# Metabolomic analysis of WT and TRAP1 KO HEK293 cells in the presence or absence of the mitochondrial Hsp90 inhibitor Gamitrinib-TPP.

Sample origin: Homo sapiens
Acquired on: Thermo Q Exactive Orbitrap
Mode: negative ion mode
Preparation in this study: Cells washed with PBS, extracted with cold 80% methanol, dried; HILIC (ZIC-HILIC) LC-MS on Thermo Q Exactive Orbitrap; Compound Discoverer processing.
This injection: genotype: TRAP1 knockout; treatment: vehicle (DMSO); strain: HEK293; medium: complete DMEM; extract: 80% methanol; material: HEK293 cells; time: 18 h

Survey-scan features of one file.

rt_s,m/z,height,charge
1136,172.966,3.4e4,-
1136,312.900,2.9e4,-
1136,172.970,2.9e4,-
1136,95.980,2.5e4,-
1138,286.912,2.1e5,-
1138,235.954,9.6e4,-
1138,233.155,3.2e4,-
1138,313.931,2.6e4,-
1246,172.958,5.3e4,-
1248,117.020,2.6e5,-
1249,146.966,2.8e5,-
1250,75.009,3.2e5,1
1250,155.002,1.1e5,-
1250,201.026,3.5e4,-
1250,181.948,3.1e4,-
1252,96.970,2.1e5,-
1252,72.993,1.3e5,-
1252,114.020,1.1e5,1
1252,102.020,9.3e4,-
1252,89.025,6.9e4,-
1252,96.009,6.1e4,-
1252,89.996,4.9e4,-
1252,116.035,4.4e4,-
1252,99.007,3.5e4,-
1253,112.004,4.3e4,-
1253,130.015,3.7e4,-
1253,134.018,3.0e4,-
1253,175.025,2.9e4,-
1255,103.004,2.5e5,1
1255,172.958,1.9e5,-
1255,94.981,1.5e5,-
1255,72.993,1.3e5,-
1255,116.929,1.1e5,-
1255,217.003,9.4e4,1
1255,88.004,7.8e4,-
1255,88.988,7.8e4,-
1255,87.009,7.2e4,-
1255,85.004,6.2e4,-
1255,103.999,4.7e4,-
1255,86.025,3.7e4,-
1255,118.999,3.6e4,-
1255,176.984,3.5e4,-
1259,165.986,7.0e4,-
1260,132.030,4.6e4,-
1261,75.009,3.2e5,-
1264,165.986,1.2e5,1
1264,149.009,8.4e4,-
1264,349.979,7.9e4,1
1264,128.036,7.4e4,-
1264,196.985,6.5e4,-
1264,132.030,4.7e4,1
1264,126.965,4.4e4,-
1264,130.015,3.7e4,-
1264,145.963,3.0e4,-
1264,172.025,2.6e4,-
1264,156.030,2.4e4,-
1266,94.981,2.6e5,-
1266,119.035,2.2e5,-
1266,194.906,1.1e5,-
1266,85.004,1.1e5,1
1266,116.929,1.0e5,-
1266,84.009,8.8e4,-
1266,96.009,8.1e4,-
1266,89.025,8.1e4,-
1266,88.988,7.7e4,-
1266,99.020,7.4e4,-
1266,86.025,6.3e4,-
1266,112.004,6.2e4,-
1266,113.036,5.8e4,-
1266,106.041,5.6e4,-
1266,89.043,5.1e4,-
1266,146.966,4.7e4,-
1266,74.025,3.8e4,-
1266,91.030,2.4e4,-
1266,136.052,2.4e4,-
1270,72.993,7.8e4,-
1271,155.002,2.1e5,-
1271,119.035,1.5e5,-
1271,130.015,3.4e4,-
1272,128.036,9.1e4,-
1272,132.030,5.9e4,-
1272,112.004,4.5e4,-
1272,126.965,4.2e4,-
1272,115.004,3.6e4,1
1272,145.963,3.2e4,-
1272,239.060,2.7e4,-
1272,451.976,2.6e4,1
1272,148.025,2.5e4,-
1272,313.079,2.4e4,-
1278,94.981,2.6e5,-
1278,119.035,2.6e5,-
1278,242.986,1.6e5,1
1278,85.005,8.2e4,-
1278,72.993,7.9e4,-
1278,96.009,6.2e4,-
1278,106.041,5.5e4,-
1278,78.959,2.3e4,-
1279,119.035,1.9e5,-
1281,85.004,8.0e4,-
1281,178.973,4.4e4,-
1282,113.036,3.6e4,-
1282,283.265,3.5e4,1
1283,119.035,2.8e5,1
1283,100.986,3.0e4,-
1285,194.906,1.8e5,-
1286,94.981,2.5e5,-
1286,126.965,4.5e4,-
1286,145.963,2.8e4,-
1290,104.026,1.4e5,-
1291,87.009,3.3e5,-
1291,97.004,3.0e5,-
1291,80.002,2.9e5,-
1291,74.025,2.9e5,-
1291,91.030,2.8e5,-
1291,89.043,2.5e5,-
1291,94.005,2.4e5,-
1291,89.024,2.3e5,-
1291,103.015,2.1e5,-
1291,82.030,2.1e5,-
1291,118.015,1.6e5,-
1291,90.020,1.6e5,-
1291,73.017,1.5e5,-
1291,83.001,1.2e5,-
1291,89.996,1.1e5,-
1291,98.036,1.1e5,-
1291,87.020,1.1e5,-
1291,72.009,1.1e5,-
1291,89.015,9.9e4,-
1291,101.024,9.6e4,-
1291,103.999,9.0e4,-
1291,91.004,8.4e4,-
1291,100.040,7.2e4,-
1291,78.919,6.3e4,-
1291,82.041,6.2e4,-
1291,100.988,4.2e4,-
1291,76.988,2.6e4,-
1295,184.961,6.6e4,-
1296,87.009,3.3e5,-
1296,74.025,3.0e5,-
1296,82.030,2.7e5,-
1296,89.024,2.6e5,-
1296,119.035,2.4e5,-
1296,117.030,8.5e4,-
1298,145.963,2.5e5,-
1298,182.964,2.1e5,-
1298,197.976,8.8e4,-
1298,315.076,2.6e4,-
1298,240.059,2.4e4,-
1299,86.000,2.6e4,-
1300,90.010,3.1e5,-
1300,117.031,5.4e4,-
1301,118.999,6.3e4,-
1301,127.999,5.7e4,-
1301,173.958,4.0e4,-
1301,252.925,3.3e4,-
1303,166.994,2.2e5,-
1303,194.906,2.0e5,-
1303,313.079,1.9e5,-
1303,191.020,1.8e5,-
1303,175.025,1.6e5,-
1303,156.030,1.3e5,-
1303,174.947,1.3e5,-
1303,149.009,1.2e5,-
1303,115.004,1.0e5,-
1303,221.025,9.7e4,-
1303,232.925,8.9e4,-
1303,178.973,8.3e4,-
1303,148.025,8.3e4,-
1303,283.265,8.0e4,-
1303,172.025,7.7e4,-
1303,255.233,7.4e4,-
1303,232.979,6.8e4,-
1303,179.014,4.9e4,-
1303,154.948,4.6e4,-
1303,223.029,4.5e4,-
1303,272.884,4.4e4,-
1303,216.929,4.3e4,-
1303,314.078,4.2e4,-
1303,138.044,4.1e4,-
1303,187.036,3.3e4,-
1303,124.004,3.3e4,-
1303,143.108,3.1e4,-
1303,199.036,3.1e4,-
1303,174.955,3.1e4,-
1303,146.010,3.0e4,-
1303,176.936,2.8e4,-
1303,158.009,2.8e4,-
1303,181.010,2.8e4,-
1303,194.947,2.7e4,-
1303,195.906,2.6e4,-
1303,224.068,2.6e4,-
1303,188.020,2.4e4,-
1303,190.036,2.4e4,-
1303,139.001,2.4e4,-
